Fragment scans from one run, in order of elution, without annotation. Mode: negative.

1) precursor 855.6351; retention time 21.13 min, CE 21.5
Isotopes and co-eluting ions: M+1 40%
m/z,intensity
70.9573,100
70.9614,75
158.9744,28
164.0605,32
298.2558,26
362.8882,40
622.7956,35
758.4688,30

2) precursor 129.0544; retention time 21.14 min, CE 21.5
m/z,intensity
68.4537,27
71.1284,28
71.1359,100
71.1395,46
74.4516,24
85.0277,73
97.4801,26
99.9246,30

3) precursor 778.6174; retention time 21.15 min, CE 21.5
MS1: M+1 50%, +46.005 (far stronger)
m/z,intensity
68.9942,14
112.9842,100

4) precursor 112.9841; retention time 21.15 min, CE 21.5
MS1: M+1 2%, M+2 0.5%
m/z,intensity
68.9942,100
112.9841,11

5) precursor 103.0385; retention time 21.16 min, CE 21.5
m/z,intensity
57.0331,100
59.0487,18
100.9247,20
103.0386,19

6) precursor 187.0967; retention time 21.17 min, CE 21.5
m/z,intensity
99.9243,5
113.9250,6
115.9197,4
125.0958,44
142.8970,14
143.8976,21
154.1241,3
158.8920,21
159.8928,29
187.0967,100

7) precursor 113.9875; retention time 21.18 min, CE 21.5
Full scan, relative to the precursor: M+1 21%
m/z,intensity
59.0487,5
68.9942,100
69.9976,89
97.9297,6
113.9876,19

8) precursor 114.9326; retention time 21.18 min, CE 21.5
m/z,intensity
54.9722,4
68.9942,61
97.9299,11
99.9243,62
114.9326,100

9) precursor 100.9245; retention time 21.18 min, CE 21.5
m/z,intensity
59.0645,2
100.9245,100

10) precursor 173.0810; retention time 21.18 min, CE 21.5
m/z,intensity
99.9243,10
100.9327,5
111.0802,54
115.9195,6
116.9271,16
129.8778,13
145.1729,6
173.0810,100

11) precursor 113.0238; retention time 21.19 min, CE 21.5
m/z,intensity
68.9942,100

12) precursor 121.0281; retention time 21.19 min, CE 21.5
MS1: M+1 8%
m/z,intensity
58.2833,3
59.1511,3
63.6865,3
70.7759,19
72.0100,3
96.2542,3
119.2304,3
121.0281,100

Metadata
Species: Solanum lycopersicum
Instrument: Thermo Q Exactive Plus Orbitrap
Study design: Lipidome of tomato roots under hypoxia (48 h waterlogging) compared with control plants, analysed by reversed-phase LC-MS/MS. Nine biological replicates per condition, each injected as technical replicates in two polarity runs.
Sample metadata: strain: Moneymaker; method: C30 reversed phase, negative mode; treatment: hypoxia (48 h waterlogging); material: roots; extract: isopropanol/chloroform/methanol lipid extraction
Study: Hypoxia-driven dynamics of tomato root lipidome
